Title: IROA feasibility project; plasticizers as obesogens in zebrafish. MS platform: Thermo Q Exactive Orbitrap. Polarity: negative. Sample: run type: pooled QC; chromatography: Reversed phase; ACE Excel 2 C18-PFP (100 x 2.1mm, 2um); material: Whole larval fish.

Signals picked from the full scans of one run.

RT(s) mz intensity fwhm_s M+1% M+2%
113 427.009 3.4e5 7 - -
113 89.075 1.9e5 1 - -
114 219.011 4.0e5 7 - -
114 190.749 1.8e5 1 - -
114 90.992 3.0e5 4 - -
115 302.996 1.1e6 3 10 -
115 259.007 3.4e5 3 - -
115 213.001 3.4e5 4 - -
115 274.972 2.6e5 3 - -
115 217.015 2.1e5 4 - -
115 408.956 1.6e5 4 12 -
118 89.075 1.9e5 2 - -
118 72.992 2.0e5 6 - -
124 89.075 2.0e5 1 - -
124 228.959 2.2e5 17 8 -
125 88.965 1.8e5 16 - -
129 89.010 1.7e5 19 - -
129 89.074 1.6e5 2 - -
129 88.899 1.5e5 2 - -
131 88.965 1.6e5 3 - -
132 152.047 7.6e5 3 - -
133 255.018 1.9e5 4 - -
133 135.012 2.3e6 3 - -
133 277.000 1.8e5 4 10 -
133 149.009 1.8e5 4 4 -
133 165.022 6.3e6 3 5 4
134 124.991 5.9e5 4 2 -
134 96.969 3.0e5 539 - -
134 138.971 1.8e5 4 - -
134 122.975 1.8e5 4 - -
134 168.981 1.6e5 3 - -
134 108.996 5.0e5 4 - -
134 96.960 4.2e5 4 - -
134 130.087 2.8e5 3 6 -
134 72.992 2.4e5 20 - -
134 233.010 2.2e5 5 4 6
134 76.039 1.5e5 3 - -
135 121.033 5.6e6 3 - -
135 117.019 2.8e5 3 - -
135 120.029 1.9e5 3 - -
135 218.946 2.8e5 296 - -
137 89.075 2.0e5 5 - -
138 89.075 2.2e5 2 - -
138 88.899 1.7e5 2 - -
139 89.009 1.8e5 20 - -
145 89.075 1.7e5 1 - -
148 89.075 1.6e5 2 - -
152 220.939 5.6e5 207 - -
152 72.992 2.1e5 17 - -
153 136.108 2.1e5 4 - -
153 89.075 1.8e5 1 - -
157 89.075 1.8e5 2 - -
158 146.961 2.1e5 343 - -
158 72.992 1.9e5 33 - -
162 89.010 1.7e5 6 - -
167 89.075 2.0e5 1 - -
170 89.010 1.8e5 23 - -
172 89.075 1.7e5 2 - -
172 88.899 1.6e5 1 - -
177 89.075 1.9e5 2 - -
177 88.899 1.5e5 1 - -
177 88.901 1.7e5 1 - -
179 88.899 1.7e5 2 - -
188 89.075 1.8e5 2 - -
189 89.011 1.5e5 3 - -
195 88.899 1.9e5 2 - -
195 89.075 2.1e5 3 - -
198 89.075 1.9e5 2 - -
201 89.075 1.5e5 2 - -
203 89.075 2.0e5 1 - -
203 88.899 1.6e5 2 - -
204 200.965 1.7e6 267 - -
205 180.066 5.0e5 5 - -
205 254.073 2.3e5 5 6 -
205 186.087 1.3e6 5 4 -
206 110.970 1.0e6 269 - -
208 72.992 1.9e5 54 - -
208 88.965 1.8e5 21 - -
213 89.074 1.7e5 3 - -
214 89.011 1.5e5 3 - -
216 88.965 1.8e5 15 - -
217 89.075 2.3e5 3 - -
217 88.899 1.6e5 2 - -
223 89.075 1.6e5 2 - -
225 142.051 7.2e5 5 7 -
229 89.010 1.7e5 15 - -
230 88.966 1.6e5 3 - -
231 89.075 2.0e5 2 - -
231 88.899 1.6e5 3 - -
235 89.075 1.7e5 1 - -
236 88.899 1.5e5 3 - -
237 306.926 6.1e5 251 - -
239 89.075 1.9e5 3 - -
241 89.076 1.9e5 2 - -
242 312.942 1.9e5 237 - -
246 89.075 1.8e5 3 - -
247 89.010 1.7e5 13 - -
247 228.959 2.4e5 227 - -
249 88.899 1.7e5 2 - -
253 262.935 2.6e5 241 7 -
255 89.075 1.9e5 2 - -
256 88.965 1.7e5 7 - -
257 172.940 1.8e5 280 - -
261 89.010 1.8e5 19 - -
262 89.075 2.2e5 2 - -
262 88.899 1.9e5 2 - -
264 88.988 3.9e7 333 - -
268 89.075 1.9e5 1 - -
270 89.075 1.9e5 1 - -
270 88.899 1.7e5 2 - -
272 89.075 1.6e5 1 - -
272 90.992 3.6e5 162 - -
273 72.992 1.8e5 49 - -
274 89.075 1.8e5 1 - -
274 88.899 1.5e5 1 - -
277 89.075 1.6e5 1 - -
278 88.966 1.8e5 2 - -
280 89.009 1.8e5 6 - -
281 88.965 1.7e5 11 - -
281 89.075 1.5e5 3 - -
281 88.899 1.5e5 3 - -
284 89.075 1.9e5 1 - -
287 88.966 1.8e5 6 - -
287 89.075 1.5e5 2 - -
289 89.075 1.9e5 2 - -
289 88.899 1.6e5 1 - -
291 88.966 1.5e5 2 - -
296 88.983 2.8e5 2 - -
297 89.075 1.9e5 3 - -
297 89.075 2.1e5 1 - -
298 89.991 8.8e5 331 - -
298 88.899 2.0e5 2 - -
298 88.965 1.7e5 8 - -
302 88.965 1.7e5 8 - -
306 89.075 1.5e5 2 - -
306 88.983 2.9e5 3 - -
308 89.075 1.8e5 2 - -
308 89.009 1.7e5 31 - -
308 156.975 4.5e5 309 - -
310 89.075 2.2e5 1 - -
310 88.899 1.6e5 1 - -
313 89.074 1.7e5 1 - -
316 89.075 2.0e5 1 - -
318 88.965 1.8e5 8 - -
323 88.965 1.7e5 9 - -
325 72.992 1.7e5 29 - -
325 90.992 3.3e5 64 - -
326 88.899 1.5e5 3 - -
328 89.075 1.5e5 2 - -
329 88.966 1.6e5 6 - -
331 116.983 3.7e6 249 - -
333 88.899 1.6e5 2 - -
333 89.075 2.1e5 3 - -
333 89.010 1.8e5 12 - -
336 88.965 1.7e5 7 - -
339 88.983 2.7e5 4 - -
342 88.003 2.3e5 8 - -
342 89.010 1.6e5 8 - -
342 89.075 1.6e5 1 - -
343 88.966 1.5e5 2 - -
345 85.004 4.1e5 18 - -
346 89.075 1.5e5 1 - -
357 100.004 8.7e5 81 - -
360 89.075 1.6e5 2 - -
371 72.992 4.7e5 80 - -
376 85.004 6.2e5 113 - -
377 232.060 1.7e5 3 - -
377 170.092 2.5e6 3 3 -
377 164.072 9.7e5 3 10 -
377 238.079 4.4e5 3 4 -
377 300.049 1.6e5 3 7 -
378 130.014 3.5e5 68 - -
378 103.003 2.8e5 62 - -
389 84.008 3.0e5 92 6 -
399 88.003 8.2e5 102 - -
400 114.019 1.7e5 90 - -
413 125.036 1.7e5 95 - -
413 193.017 3.3e5 2 7 4
413 147.012 2.1e5 2 5 -
413 111.020 1.5e5 100 - -
415 113.035 2.0e5 99 - -
417 141.030 2.2e5 88 - -
429 83.024 5.4e5 108 4 1
436 111.009 3.1e6 2 5 1
436 173.009 2.5e6 2 7 1
436 295.049 2.0e6 2 11 4
436 363.036 3.8e5 2 14 4
441 295.049 1.4e7 2 12 4
441 363.038 6.7e5 2 13 4
441 111.008 2.6e5 2 6 -
441 379.003 1.7e5 2 12 7
441 87.008 1.6e5 3 - -
443 132.868 3.4e5 15 - -
443 134.865 3.3e5 13 - -
450 242.943 2.4e5 78 - -
454 164.927 1.6e5 79 - -
456 174.956 2.4e6 81 - -
457 180.973 1.6e5 80 - -
458 264.060 1.6e5 3 21 31
458 336.060 1.5e5 4 28 -
458 274.089 1.2e6 3 23 2
458 444.213 3.2e5 2 14 -
458 436.197 1.8e5 2 22 -
458 242.078 1.5e5 2 14 33
459 435.192 3.8e5 2 - -
459 252.106 1.7e5 2 - -
459 206.101 2.3e7 2 17 1
459 421.227 4.3e6 2 19 3
459 203.082 2.8e6 2 12 -
459 413.209 1.0e6 2 43 9
459 205.095 7.4e5 2 - -
459 410.190 2.3e5 2 39 -
459 212.112 2.0e5 2 - -
459 116.050 1.5e5 2 - -
459 214.119 4.9e7 2 0 -
459 429.245 4.6e6 2 2 -
459 213.117 4.4e6 2 - -
459 451.230 1.7e6 2 3 -
459 443.211 1.6e6 2 - -
459 428.242 8.5e5 2 - -
459 418.209 5.2e5 2 14 -
459 420.224 5.1e5 2 - -
459 260.125 3.9e5 2 - -
459 440.191 2.2e5 2 19 -
459 442.204 1.8e5 3 - -
459 505.180 1.5e5 3 35 -
459 282.107 2.5e6 3 1 -
459 250.095 3.5e5 2 - -
459 215.116 3.2e5 2 - -
459 450.225 3.1e5 2 - -
459 165.019 2.6e5 3 10 -
459 124.077 2.2e5 2 - -
459 513.198 1.8e5 3 - -
459 220.939 1.6e5 4 - -
460 106.041 3.0e5 99 - -
460 109.041 1.9e5 91 - -
460 122.036 1.6e5 79 - -
460 152.047 1.5e5 83 - -
460 272.078 3.7e5 4 - -
460 281.103 2.2e5 4 - -
460 344.077 3.3e5 4 - -
461 350.093 1.6e5 3 - -
462 146.961 1.7e5 50 - -
482 165.019 2.2e5 17 - -
487 218.101 2.2e5 2 14 -
488 226.119 4.5e5 2 - -
493 190.991 1.8e5 3 18 -
494 111.009 2.3e5 2 4 -
503 174.956 2.8e6 50 - -
503 190.928 1.5e5 50 - -
503 242.943 3.0e5 49 6 -
503 164.927 1.8e5 49 - -
505 323.043 5.6e5 2 12 4
508 180.973 2.0e5 49 - -
508 102.956 1.7e5 50 - -
510 160.842 2.0e5 1 - -
510 162.839 1.7e5 1 - -
511 232.083 9.9e7 2 10 2
511 158.009 1.7e7 2 5 1
511 487.157 1.6e6 2 21 4
511 115.004 1.4e6 2 6 -
511 114.019 9.5e5 2 7 -
511 71.013 2.2e5 2 - -
511 742.227 1.5e5 2 31 -
511 300.069 2.2e6 3 12 3
511 316.036 4.4e5 3 13 -
511 290.040 1.8e5 4 11 -
512 322.051 2.9e5 4 11 -
512 160.842 2.0e5 1 - -
512 162.839 1.6e5 1 - -
514 88.988 7.7e5 21 - -
514 173.082 5.6e5 3 9 1
517 164.927 1.9e5 140 - -
524 361.224 1.6e5 3 20 3
524 182.989 1.6e5 27 - -
525 171.066 3.2e5 7 9 -
540 85.004 1.8e5 3 - -
541 361.224 2.0e5 5 21 -
544 85.004 1.8e5 5 - -
545 242.943 3.2e5 140 - -
554 187.097 1.9e6 2 9 1
554 209.079 2.3e5 3 9 -
573 88.988 1.7e5 2 - -
579 88.988 1.5e5 13 - -
582 167.129 2.5e5 2 - -
587 180.973 2.3e5 140 5 -
592 201.114 3.4e5 2 12 -
597 141.049 6.7e6 3 8 1
597 305.088 7.7e5 3 14 2
597 209.036 4.7e5 4 9 1
597 226.027 2.5e5 5 8 1
597 85.004 1.5e5 21 - -
598 140.043 4.7e5 3 - -
618 196.025 1.5e6 8 9 1
627 215.128 2.1e5 2 12 -
629 449.277 2.3e5 2 26 4
633 181.087 2.4e5 3 11 -
634 168.030 6.5e5 8 7 1
635 242.176 3.2e5 2 14 -
636 449.277 2.2e5 2 22 4
638 225.150 4.4e5 3 15 1
642 248.960 1.5e5 139 7 -
643 102.956 2.0e5 140 1 -
653 298.126 3.1e6 3 14 2
653 483.269 2.4e6 2 27 5
653 157.064 2.7e5 2 - -
653 156.066 6.4e7 2 8 1
653 230.139 2.7e7 2 12 1
653 461.286 1.2e6 2 27 6
653 736.400 2.9e5 2 40 13
653 551.256 2.4e5 2 29 -
653 84.081 1.7e5 2 - -
653 288.098 4.1e5 3 13 35
653 276.145 1.7e5 2 10 -
653 266.116 1.7e5 2 - -
654 91.003 3.6e6 909 - -
654 360.098 3.2e5 3 - -
654 366.115 3.6e5 4 - -
654 315.117 2.1e5 4 - -
655 85.004 1.5e5 13 - -
657 242.943 2.1e5 74 - -
658 329.233 1.6e6 2 19 3
665 329.233 1.5e6 2 19 3
665 397.221 1.5e5 3 19 3
668 85.004 1.5e5 2 - -
670 239.059 8.0e5 3 - -
671 288.146 4.7e5 2 14 2
671 214.072 3.0e5 2 10 2
672 213.015 2.4e6 7 8 1
673 169.087 8.3e5 3 11 1
676 85.004 1.5e5 7 - -
678 288.146 3.7e5 2 15 2
678 214.072 3.4e5 3 9 1
678 171.066 1.9e5 3 9 -
700 329.233 1.2e6 4 19 3
721 309.170 2.3e5 3 18 2
727 361.163 2.6e5 2 21 3
727 293.175 2.7e6 2 20 3
731 309.170 6.2e5 3 19 2
732 207.139 2.3e5 4 15 -
733 412.966 4.4e5 3 8 -
733 368.975 2.8e5 3 8 -
743 85.004 1.5e5 3 - -
751 265.147 6.3e5 3 14 4
751 309.170 2.3e5 3 17 -
755 191.108 3.3e5 3 13 -
757 239.129 5.3e5 3 15 2
761 311.185 4.9e5 3 19 3
766 293.175 5.3e6 3 20 2
766 361.163 4.8e5 3 19 3
767 315.254 3.6e5 3 23 3
768 313.079 7.2e5 3 25 13
774 214.051 5.4e5 3 13 2
778 315.254 1.8e6 3 21 3
778 383.241 1.6e5 3 19 3
780 295.156 1.8e5 3 19 -
789 293.175 6.4e5 3 20 3
791 224.093 1.5e5 3 12 -
795 277.180 1.1e6 3 19 2
799 194.082 6.6e5 2 11 1
813 277.145 7.6e5 3 17 2
834 165.041 8.6e5 3 - -
839 221.154 7.9e5 2 14 1
853 233.155 7.0e5 3 17 2
856 299.259 1.5e5 3 20 2
858 235.170 1.5e5 3 18 2
860 239.068 4.6e5 2 11 2
868 299.259 5.0e5 3 18 2
875 146.939 1.6e5 323 - -
875 299.259 4.3e5 3 19 3
883 190.928 1.9e5 334 - -
889 239.059 1.1e6 3 - -
889 165.041 2.9e5 3 - -
889 240.059 1.9e5 3 - -
890 223.028 1.6e5 3 - -
915 250.144 4.2e5 3 16 -
941 239.059 1.1e6 3 - -
941 313.079 5.0e5 4 28 16
941 240.059 1.9e5 3 - -
941 223.028 1.5e5 4 - -
973 533.182 2.5e5 5 30 18
976 106.041 6.0e5 5 6 -
1002 313.079 7.1e5 3 25 14
1002 165.041 4.2e5 5 - -
1009 316.947 1.9e5 225 - -
1010 102.956 3.6e5 255 2 36
1012 146.966 2.8e5 223 - -
1012 180.973 2.5e5 366 - -
1012 135.971 2.2e5 120 - -
1013 248.960 3.1e5 254 - -
1014 129.976 3.0e5 203 - -
1015 132.868 2.1e5 190 - -
1015 134.866 1.9e5 190 - -
1015 112.985 4.9e6 509 - -
1020 854.589 1.6e5 8 - -
1021 106.041 3.6e7 1 5 -
1021 107.036 3.8e6 2 - -
1021 109.041 1.9e6 1 - -
1021 91.030 1.5e6 6 - -
1021 121.052 1.1e6 1 - -
